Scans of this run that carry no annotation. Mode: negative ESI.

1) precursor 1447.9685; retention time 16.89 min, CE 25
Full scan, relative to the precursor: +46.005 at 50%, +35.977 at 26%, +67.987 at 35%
high (above 20% of base peak): 152.996, 253.219, 279.234, 281.251, 307.252, 799.281, 1447.977

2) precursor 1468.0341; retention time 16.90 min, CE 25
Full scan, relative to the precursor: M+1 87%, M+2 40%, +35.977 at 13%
high (above 20% of base peak): 78.958, 152.995, 279.235, 281.250, 295.265, 417.246
mid (5-20%): 267.236, 301.950, 415.227, 431.262, 433.240, 435.254, 697.481, 711.495, 713.517, 807.837, 1115.659, 1468.013
low (below 5%): 195.222, 209.216, 253.215

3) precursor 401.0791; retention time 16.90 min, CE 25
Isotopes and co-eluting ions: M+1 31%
high (above 20% of base peak): 112.985, 180.973, 301.954, 313.098, 331.109, 348.958, 357.089

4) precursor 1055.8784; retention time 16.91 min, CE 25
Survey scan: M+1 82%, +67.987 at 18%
high (above 20% of base peak): 168.043, 255.233, 310.224, 511.011, 550.608, 711.583, 739.609, 995.865
mid (5-20%): 97.944, 214.017

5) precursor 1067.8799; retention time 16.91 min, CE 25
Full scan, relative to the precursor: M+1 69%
high (above 20% of base peak): 80.074, 209.851, 217.821, 255.235, 720.773, 723.563, 828.836, 852.599, 1007.858

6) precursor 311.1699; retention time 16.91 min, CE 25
high (above 20% of base peak): 174.956, 311.170
mid (5-20%): 146.961
low (below 5%): 242.944

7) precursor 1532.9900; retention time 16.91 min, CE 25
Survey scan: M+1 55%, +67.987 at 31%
high (above 20% of base peak): 152.996, 215.145, 267.235, 281.250, 417.244, 1464.998
mid (5-20%): 79.824, 84.362, 91.747, 136.621, 253.219, 254.054, 402.081, 520.808, 687.115

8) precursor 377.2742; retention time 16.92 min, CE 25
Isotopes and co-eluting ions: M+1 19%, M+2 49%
high (above 20% of base peak): 104.953, 150.817

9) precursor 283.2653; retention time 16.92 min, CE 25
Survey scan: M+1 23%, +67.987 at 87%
high (above 20% of base peak): 283.265
mid (5-20%): 83.891, 95.229, 105.514, 109.432, 131.752, 170.406

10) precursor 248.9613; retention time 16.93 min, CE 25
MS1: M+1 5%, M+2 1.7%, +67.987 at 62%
high (above 20% of base peak): 112.985

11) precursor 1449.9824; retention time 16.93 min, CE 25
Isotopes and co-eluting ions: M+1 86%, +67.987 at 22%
high (above 20% of base peak): 152.995, 253.218, 281.250, 1449.980
mid (5-20%): 78.958, 255.234, 279.234, 389.211, 417.243, 829.446, 831.455, 857.475
low (below 5%): 113.113, 217.132, 254.946, 282.254, 391.226, 415.228

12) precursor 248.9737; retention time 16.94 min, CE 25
high (above 20% of base peak): 112.985, 248.974

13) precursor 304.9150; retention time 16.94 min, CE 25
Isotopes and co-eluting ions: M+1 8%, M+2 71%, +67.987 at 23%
high (above 20% of base peak): 174.956
mid (5-20%): 146.961
low (below 5%): 86.987, 304.915

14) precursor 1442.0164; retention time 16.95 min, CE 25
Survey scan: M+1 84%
high (above 20% of base peak): 78.958, 152.996, 267.234, 281.250, 417.243
mid (5-20%): 253.218, 255.234, 269.250, 279.234, 295.265, 403.227, 421.237, 435.254, 685.485, 699.501, 1442.016
low (below 5%): 96.969, 389.210, 415.228

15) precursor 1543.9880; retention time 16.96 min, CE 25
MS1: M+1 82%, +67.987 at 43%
high (above 20% of base peak): 92.008, 124.282, 207.442, 217.359, 237.152, 279.233, 281.250, 418.884, 1476.019

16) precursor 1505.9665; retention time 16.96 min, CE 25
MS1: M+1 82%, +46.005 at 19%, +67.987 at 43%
high (above 20% of base peak): 76.934, 78.958, 152.995, 159.123, 163.433, 165.449, 191.374, 216.165, 253.220, 281.251, 359.315, 400.501, 417.244, 1404.692, 1437.975

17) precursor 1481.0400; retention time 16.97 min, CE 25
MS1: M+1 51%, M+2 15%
high (above 20% of base peak): 78.958, 152.995, 281.249, 282.254, 305.249, 417.244
mid (5-20%): 129.897, 255.234, 279.232, 280.240, 281.328, 283.265, 301.900, 306.253, 418.246, 558.942, 572.000, 700.508, 723.514, 724.501, 758.170, 789.791

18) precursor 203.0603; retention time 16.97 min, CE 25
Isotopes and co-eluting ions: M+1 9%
high (above 20% of base peak): 161.013, 203.060
mid (5-20%): 114.938, 115.920, 118.966, 156.999, 160.893
low (below 5%): 158.998

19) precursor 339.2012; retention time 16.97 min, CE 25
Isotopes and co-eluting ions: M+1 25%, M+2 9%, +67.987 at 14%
high (above 20% of base peak): 339.201
mid (5-20%): 301.903
low (below 5%): 112.985, 115.017, 125.958

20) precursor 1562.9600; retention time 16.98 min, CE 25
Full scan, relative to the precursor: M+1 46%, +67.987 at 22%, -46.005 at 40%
high (above 20% of base peak): 155.097, 189.004, 201.164, 255.235, 281.250, 285.394, 402.759, 1029.932, 1427.002

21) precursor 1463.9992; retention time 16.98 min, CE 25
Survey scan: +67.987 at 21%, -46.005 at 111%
high (above 20% of base peak): 152.996, 267.234, 279.235, 281.249, 857.468, 1464.000
mid (5-20%): 78.958, 183.977, 224.275, 253.217, 295.266, 301.893, 403.228, 417.244, 564.113, 594.584, 843.452

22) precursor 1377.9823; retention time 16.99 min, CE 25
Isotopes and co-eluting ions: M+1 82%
high (above 20% of base peak): 78.958, 152.995, 255.233, 281.249, 391.226
mid (5-20%): 256.239, 409.238, 417.243, 448.397, 647.473, 673.487, 1131.171, 1377.984
low (below 5%): 119.121, 242.114, 309.686

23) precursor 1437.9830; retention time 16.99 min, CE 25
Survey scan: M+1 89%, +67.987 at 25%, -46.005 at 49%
high (above 20% of base peak): 152.996, 251.930, 253.219, 255.236, 267.235, 281.251, 301.899, 355.213, 421.879, 1437.987

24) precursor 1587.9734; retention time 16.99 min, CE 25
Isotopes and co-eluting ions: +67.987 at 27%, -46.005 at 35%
high (above 20% of base peak): 150.839, 255.233, 281.251, 301.948, 660.751, 664.196, 857.478, 1131.837, 1451.987

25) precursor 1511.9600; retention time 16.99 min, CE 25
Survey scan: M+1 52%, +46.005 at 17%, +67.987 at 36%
high (above 20% of base peak): 94.707, 255.233, 281.249, 301.903, 330.132, 351.487, 514.969, 831.443, 1201.426

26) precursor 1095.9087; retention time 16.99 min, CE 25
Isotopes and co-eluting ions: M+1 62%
high (above 20% of base peak): 78.958, 168.043, 255.233, 301.950, 779.646, 1035.887
mid (5-20%): 363.434, 695.863, 751.615, 792.983, 1044.035, 1069.214

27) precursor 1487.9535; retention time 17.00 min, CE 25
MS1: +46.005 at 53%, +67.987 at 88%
high (above 20% of base peak): 193.970, 218.183, 281.251, 344.949, 377.165, 436.994, 807.519, 893.420, 1059.733

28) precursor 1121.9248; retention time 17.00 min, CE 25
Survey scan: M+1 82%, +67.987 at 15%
high (above 20% of base peak): 168.043, 217.831, 281.249, 779.645, 1061.912
mid (5-20%): 75.108, 349.774, 411.888, 995.429

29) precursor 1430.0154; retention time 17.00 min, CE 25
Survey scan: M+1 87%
high (above 20% of base peak): 78.958, 152.995, 255.234, 281.250, 417.243
mid (5-20%): 253.218, 391.227, 409.237, 435.253, 673.484, 699.500, 1430.016
low (below 5%): 96.969, 282.253, 283.265

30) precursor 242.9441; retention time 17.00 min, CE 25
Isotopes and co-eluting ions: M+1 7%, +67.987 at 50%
high (above 20% of base peak): 146.961, 174.956

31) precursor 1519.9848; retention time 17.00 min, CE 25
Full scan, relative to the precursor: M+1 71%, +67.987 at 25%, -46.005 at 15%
high (above 20% of base peak): 152.996, 255.234, 281.250, 417.243, 1451.995
mid (5-20%): 84.170, 103.633, 115.735, 317.793, 481.064, 500.368, 831.453, 857.481, 1381.082

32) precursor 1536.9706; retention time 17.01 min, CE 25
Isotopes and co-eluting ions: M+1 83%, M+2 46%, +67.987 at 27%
high (above 20% of base peak): 81.489, 86.926, 122.356, 135.559, 140.974, 142.560, 152.995, 178.907, 195.792, 281.250, 282.252, 301.950, 323.661, 445.618, 1331.500

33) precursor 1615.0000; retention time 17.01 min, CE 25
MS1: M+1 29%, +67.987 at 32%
high (above 20% of base peak): 76.391, 81.672, 87.437, 92.410, 136.012, 281.252, 329.949, 349.268, 616.913

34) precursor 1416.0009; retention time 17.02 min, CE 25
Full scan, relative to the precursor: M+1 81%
high (above 20% of base peak): 78.958, 152.996, 253.218, 255.234, 267.234, 269.250, 281.249, 391.227, 417.243
mid (5-20%): 96.969, 215.982, 241.218, 377.214, 389.212, 403.225, 405.241, 427.334, 449.511, 671.472, 673.490, 685.492, 1415.986

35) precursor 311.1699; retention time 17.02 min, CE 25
high (above 20% of base peak): 174.956, 311.169
mid (5-20%): 146.961, 223.040, 267.031

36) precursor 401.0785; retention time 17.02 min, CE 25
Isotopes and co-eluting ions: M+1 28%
high (above 20% of base peak): 112.985, 117.928, 301.897, 313.102, 331.109, 357.091
mid (5-20%): 150.946, 165.171, 364.423

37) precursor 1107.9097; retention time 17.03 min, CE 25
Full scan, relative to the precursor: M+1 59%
high (above 20% of base peak): 84.016, 139.117, 248.746, 787.829, 1049.772

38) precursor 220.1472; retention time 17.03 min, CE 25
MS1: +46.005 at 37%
high (above 20% of base peak): 220.147
mid (5-20%): 85.945, 115.044, 123.009, 187.889

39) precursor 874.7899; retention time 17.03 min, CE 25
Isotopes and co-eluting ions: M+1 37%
high (above 20% of base peak): 217.827, 370.073, 390.872

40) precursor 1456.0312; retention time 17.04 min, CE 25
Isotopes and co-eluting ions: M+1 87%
high (above 20% of base peak): 152.996, 281.250, 417.243, 699.500
mid (5-20%): 78.958, 435.253, 1456.033

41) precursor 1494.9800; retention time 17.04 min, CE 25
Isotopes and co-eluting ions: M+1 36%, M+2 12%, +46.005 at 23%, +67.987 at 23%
high (above 20% of base peak): 152.995, 255.234, 256.237, 281.249, 282.253, 301.952, 831.460, 832.466, 1426.978
mid (5-20%): 78.958, 79.089, 145.852, 163.839, 341.010, 391.225, 417.241, 587.755, 602.937, 672.173, 1063.001

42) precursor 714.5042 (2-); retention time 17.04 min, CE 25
high (above 20% of base peak): 281.250
mid (5-20%): 152.995, 253.218, 255.233, 282.254, 391.226, 417.241, 714.501
low (below 5%): 106.432, 114.076, 114.222, 170.300, 214.118, 216.453, 256.237, 363.281, 718.570, 988.446

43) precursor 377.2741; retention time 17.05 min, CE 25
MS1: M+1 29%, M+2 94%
high (above 20% of base peak): 117.040, 292.307

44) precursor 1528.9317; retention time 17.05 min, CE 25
high (above 20% of base peak): 79.378, 113.673, 152.243, 181.648, 237.604, 241.339, 301.898, 336.082, 1092.960

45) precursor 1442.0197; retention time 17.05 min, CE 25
high (above 20% of base peak): 78.958, 152.995, 255.233, 267.233, 281.249, 417.242
mid (5-20%): 96.969, 217.135, 253.219, 269.253, 279.234, 295.264, 391.226, 403.229, 435.253, 685.489, 687.496, 699.500, 1441.998
low (below 5%): 415.227, 697.484, 881.121

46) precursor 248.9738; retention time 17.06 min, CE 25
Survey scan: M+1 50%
high (above 20% of base peak): 112.985, 248.974

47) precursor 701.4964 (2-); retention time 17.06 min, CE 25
high (above 20% of base peak): 255.234, 281.250, 391.227
mid (5-20%): 152.996, 215.204, 282.253, 417.244
low (below 5%): 157.287, 252.636, 283.264, 348.882, 1344.059

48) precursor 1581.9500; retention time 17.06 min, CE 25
high (above 20% of base peak): 75.897, 97.297, 99.853, 297.378, 352.613, 366.928, 398.411, 400.587, 669.069, 1045.189, 1346.958

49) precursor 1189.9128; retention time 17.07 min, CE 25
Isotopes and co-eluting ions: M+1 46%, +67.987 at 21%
high (above 20% of base peak): 112.985
mid (5-20%): 114.844, 347.962, 508.755, 728.219

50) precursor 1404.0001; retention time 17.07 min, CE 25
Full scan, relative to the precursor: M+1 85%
high (above 20% of base peak): 78.958, 152.995, 255.234, 281.250, 391.227, 673.485
mid (5-20%): 409.238, 417.242, 1403.995
low (below 5%): 96.969, 729.511, 809.478

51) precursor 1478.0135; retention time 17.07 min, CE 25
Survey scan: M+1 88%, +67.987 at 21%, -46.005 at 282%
high (above 20% of base peak): 281.250, 857.475, 1478.015
mid (5-20%): 78.958, 152.996, 417.242
low (below 5%): 279.233, 283.266

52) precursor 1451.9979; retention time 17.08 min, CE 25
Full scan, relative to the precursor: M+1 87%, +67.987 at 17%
high (above 20% of base peak): 152.995, 255.234, 281.250, 1451.994
mid (5-20%): 78.958, 253.218, 279.235, 283.266, 391.227, 417.243, 831.459, 857.470
low (below 5%): 254.945, 829.448

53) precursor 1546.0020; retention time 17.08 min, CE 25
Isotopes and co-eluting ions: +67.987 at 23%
high (above 20% of base peak): 281.250, 1478.008
mid (5-20%): 152.996, 162.001, 183.528, 229.207, 259.360, 259.449, 355.653, 417.244, 435.348, 446.318, 503.182, 751.740, 857.462

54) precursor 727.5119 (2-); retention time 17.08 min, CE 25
high (above 20% of base peak): 281.250
mid (5-20%): 152.996, 215.781, 282.255, 417.243
low (below 5%): 283.264, 301.947, 370.575, 808.358, 894.682

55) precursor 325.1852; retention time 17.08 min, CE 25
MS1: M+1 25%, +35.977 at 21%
high (above 20% of base peak): 325.185
low (below 5%): 189.007, 200.656, 217.441, 226.611, 290.869

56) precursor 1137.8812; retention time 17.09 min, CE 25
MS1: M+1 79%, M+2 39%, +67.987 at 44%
high (above 20% of base peak): 112.985
mid (5-20%): 157.075, 428.948, 441.514, 522.630, 782.660

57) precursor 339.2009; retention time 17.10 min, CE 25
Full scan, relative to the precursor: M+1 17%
high (above 20% of base peak): 339.201
low (below 5%): 98.206, 167.803

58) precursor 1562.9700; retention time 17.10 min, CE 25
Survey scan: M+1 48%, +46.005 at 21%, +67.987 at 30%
high (above 20% of base peak): 112.372, 112.763, 152.994, 186.267, 217.677, 255.234, 281.249, 293.195, 515.608, 1017.975

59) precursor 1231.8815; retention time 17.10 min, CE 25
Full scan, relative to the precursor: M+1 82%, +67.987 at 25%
high (above 20% of base peak): 112.985
mid (5-20%): 215.809, 559.412, 630.296

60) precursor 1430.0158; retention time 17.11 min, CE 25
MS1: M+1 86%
high (above 20% of base peak): 78.958, 152.995, 255.234, 281.250, 417.243
mid (5-20%): 253.218, 283.265, 391.227, 409.237, 435.254, 673.485, 699.501, 1430.015
low (below 5%): 96.969, 282.253, 419.259, 671.469

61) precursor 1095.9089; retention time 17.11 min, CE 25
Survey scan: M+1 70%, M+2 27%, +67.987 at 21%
high (above 20% of base peak): 168.043, 281.250, 283.265, 751.615, 753.631, 1035.888
mid (5-20%): 78.958, 255.234, 779.645, 1036.886
low (below 5%): 253.219, 301.949, 781.669

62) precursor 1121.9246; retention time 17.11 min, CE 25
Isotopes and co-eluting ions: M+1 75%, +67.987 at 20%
high (above 20% of base peak): 168.043, 281.250, 777.628, 779.648, 1061.904
mid (5-20%): 78.958, 108.996, 217.272, 283.265, 799.660, 808.019
low (below 5%): 110.911, 143.099, 161.926, 185.855, 303.760, 387.664, 1061.712

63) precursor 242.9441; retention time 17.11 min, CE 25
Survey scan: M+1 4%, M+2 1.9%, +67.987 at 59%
high (above 20% of base peak): 146.961, 174.956

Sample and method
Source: Homo sapiens
Instrument: ABI Sciex 6600 TripleTOF
Genotype: wild type
Strain: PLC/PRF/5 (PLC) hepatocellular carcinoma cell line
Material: Cultured cells
Sample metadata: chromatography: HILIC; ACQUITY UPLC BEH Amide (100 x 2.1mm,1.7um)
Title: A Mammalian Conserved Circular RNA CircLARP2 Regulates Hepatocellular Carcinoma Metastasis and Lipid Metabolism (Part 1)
